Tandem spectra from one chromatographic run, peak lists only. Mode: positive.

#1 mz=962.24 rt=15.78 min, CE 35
abundant [20-100%] | 564.4823,705.4412,794.7281

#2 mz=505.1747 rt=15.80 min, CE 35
abundant [20-100%] | 469.0787,478.3459,468.4069,487.3392,325.8801,446.2918,295.0312,289.2131,325.0796,343.0379,329.1250,444.7736,323.3588
less abundant [5-20%] | 488.1946,278.8699,462.1335,415.4283,282.2475,404.1831,229.2878,315.7198

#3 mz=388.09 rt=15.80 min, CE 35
abundant [20-100%] | 297.7005,370.2441,379.2345,298.8756,369.3736
less abundant [5-20%] | 346.3221,360.3716,351.7898,225.8781,335.0593,316.1402,295.2764,274.2258
low abundance [0-5%] | 361.1409,233.0058,334.2715,183.9852,238.9505,203.0839,157.9953,371.3412,207.9561

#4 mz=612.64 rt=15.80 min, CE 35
abundant [20-100%] | 450.2432,566.0596,541.3000,367.2316,483.1024,355.2705,360.0104,595.6696,463.4095,595.0361,432.0719,522.0831,521.2822,308.7483,551.2786,430.9681,451.3156,562.1563,304.1907,492.2696,441.6589,524.9089
less abundant [5-20%] | 320.3622,519.3639

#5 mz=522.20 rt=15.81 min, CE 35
abundant [20-100%] | 498.0630,486.8255,504.4523,432.2616,503.8520,458.1010,478.4702,402.2509,460.3798
less abundant [5-20%] | 486.1453

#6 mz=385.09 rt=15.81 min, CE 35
abundant [20-100%] | 367.0752,294.9688,325.0387,276.9572,349.0694
less abundant [5-20%] | 223.0495,265.0309,307.0485,259.1322
low abundance [0-5%] | 336.9401,318.9769

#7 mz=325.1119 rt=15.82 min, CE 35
abundant [20-100%] | 290.0458,271.9507,307.9526,289.3277
less abundant [5-20%] | 269.1815,144.9490,163.9057,260.1919,254.1570
low abundance [0-5%] | 241.8511,268.1757,248.0453,145.8223,128.0797

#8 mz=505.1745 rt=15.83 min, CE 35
abundant [20-100%] | 324.8172,433.4743,427.4392,451.2172,469.2079,256.9759,487.5804,360.6902,288.7003,496.4184,180.8971,342.0954,343.3358,474.3629
less abundant [5-20%] | 415.1996,238.2049,307.3845,467.9880,274.2007,408.4951,318.3044,265.2256,317.1458,270.8938,459.3689,219.2499,196.2526,283.0219

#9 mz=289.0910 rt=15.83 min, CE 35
abundant [20-100%] | 271.0922,253.0249,126.9572
less abundant [5-20%] | 243.0211,223.0453,210.9272,144.9645,199.1348,168.9954,241.0637,229.1213,181.0477,116.8831,259.0726,186.7789
low abundance [0-5%] | 164.9686,225.1017,172.9092,96.9666,279.8493,216.8986,193.0889

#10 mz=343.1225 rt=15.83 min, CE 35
abundant [20-100%] | 325.3522,326.2744,271.1071,307.2816,288.8994,229.0234,259.1366,285.0874,253.1076
less abundant [5-20%] | 180.9184,290.0743,314.2556,276.9413,315.2366,190.8991,162.8438,293.3317,191.9696,168.8878,144.8575,295.1040,186.9677,207.8606,204.9780,192.8459,189.2260,188.0657,329.4083,275.1994,282.8929,306.2091,156.9414,149.1074
low abundance [0-5%] | 313.1513,265.0840,219.1188

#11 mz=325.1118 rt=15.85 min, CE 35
abundant [20-100%] | 289.8161,271.9936,308.0119
less abundant [5-20%] | 269.2631,259.9415,254.1015,163.8788,259.1328
low abundance [0-5%] | 144.9149,127.9642

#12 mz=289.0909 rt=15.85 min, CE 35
abundant [20-100%] | 271.1990,253.1313,126.9101,243.0880
less abundant [5-20%] | 210.9868,199.0617,229.0512,225.1047,241.0872,222.9308,162.9934,144.9728,169.0109,261.1029,259.0194,235.2565,116.9518,193.0971
low abundance [0-5%] | 108.9233,207.2011,164.9771,129.0219,183.0818,280.0323,152.9677

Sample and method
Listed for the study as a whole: food metagenome, blank sample
Mass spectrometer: LTQ-FT (Thermo Fisher Scientific)
Sample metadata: food: Honey; organism: food metagenome
Dataset: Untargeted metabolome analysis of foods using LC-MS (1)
